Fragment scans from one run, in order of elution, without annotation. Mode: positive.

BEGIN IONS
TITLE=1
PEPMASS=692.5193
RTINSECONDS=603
120.9743 4
151.1537 4
385.2339 7
479.2669 11
480.2659 7
535.3340 100
536.3370 31
537.3376 11
591.3940 72
592.3992 30
593.3958 7
647.4600 32
648.4568 13
649.4590 7
END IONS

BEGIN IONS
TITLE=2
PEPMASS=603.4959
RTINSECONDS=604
175.1476 1
193.1172 1
208.2113 1
241.1927 1
267.2653 2
323.3325 1
352.3853 1
353.3483 1
435.3017 1
601.5456 1
603.4965 100
END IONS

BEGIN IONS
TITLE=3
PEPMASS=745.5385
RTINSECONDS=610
247.1360 8
317.2030 6
335.2179 15
361.2189 4
433.3062 100
434.3072 33
435.3070 5
492.3197 10
505.3290 10
657.4495 30
658.4351 4
658.4695 6
727.5183 7
745.5367 5
END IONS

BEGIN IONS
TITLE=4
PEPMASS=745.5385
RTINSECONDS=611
335.2201 16
336.2234 11
433.3066 100
434.3071 34
435.3034 10
492.3159 18
493.3315 9
505.3262 28
506.3252 10
524.3128 8
561.3866 14
616.4457 28
617.4414 19
657.4388 16
END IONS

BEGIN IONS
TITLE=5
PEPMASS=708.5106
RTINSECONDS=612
439.2019 16
440.2045 4
495.2643 88
496.2678 27
497.2714 5
551.3272 100
552.3314 35
553.3347 7
607.3906 83
608.3941 35
609.3970 7
663.4526 50
664.4562 22
665.4600 5
END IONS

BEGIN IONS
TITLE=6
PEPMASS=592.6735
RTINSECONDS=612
137.1385 1
270.3208 1
284.3264 2
309.3535 1
340.3976 1
355.1717 1
356.3818 1
357.4007 1
478.5848 1
570.7112 1
590.4440 1
590.5950 1
590.6603 4
592.6727 100
END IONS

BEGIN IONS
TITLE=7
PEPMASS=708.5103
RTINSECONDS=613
439.2047 17
440.2091 4
495.2675 97
496.2715 29
497.2729 4
551.3302 100
552.3333 34
553.3357 7
607.3930 79
608.3952 28
609.4008 8
663.4563 45
664.4622 17
665.4612 5
END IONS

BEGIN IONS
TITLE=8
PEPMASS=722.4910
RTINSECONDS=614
439.2021 17
495.2630 82
496.2677 25
497.2728 5
551.3270 77
552.3288 27
553.3300 7
607.3895 57
608.3940 24
609.3954 5
663.4522 26
664.4583 14
685.4357 100
686.4413 8
END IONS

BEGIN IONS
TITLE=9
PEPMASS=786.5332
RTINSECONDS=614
122.0993 3
123.0954 10
124.0908 100
125.0868 17
439.2131 2
495.2675 19
496.2673 9
551.3276 29
552.3265 8
607.3904 24
608.3910 9
609.4019 4
663.4492 12
664.4578 4
END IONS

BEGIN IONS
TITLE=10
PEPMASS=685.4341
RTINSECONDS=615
685.4343 100
END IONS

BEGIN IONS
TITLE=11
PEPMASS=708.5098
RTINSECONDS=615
439.2010 17
440.2062 3
495.2637 89
496.2661 26
497.2708 5
551.3266 100
552.3284 33
553.3333 8
607.3887 81
608.3938 33
609.3923 6
663.4523 52
664.4553 24
665.4614 5
END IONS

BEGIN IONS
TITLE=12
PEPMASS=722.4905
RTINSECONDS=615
439.2020 14
440.2071 4
495.2641 69
496.2687 22
551.3281 68
552.3317 24
553.3352 4
607.3911 51
608.3958 21
609.3954 5
663.4552 21
664.4592 11
685.4349 100
686.4377 7
END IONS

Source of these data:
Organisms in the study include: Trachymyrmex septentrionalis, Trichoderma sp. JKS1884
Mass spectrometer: maXis
Material: ants
Time: day 4
Extract: dichloromethane:methanol 2:1
Treatment: PBS control
Project: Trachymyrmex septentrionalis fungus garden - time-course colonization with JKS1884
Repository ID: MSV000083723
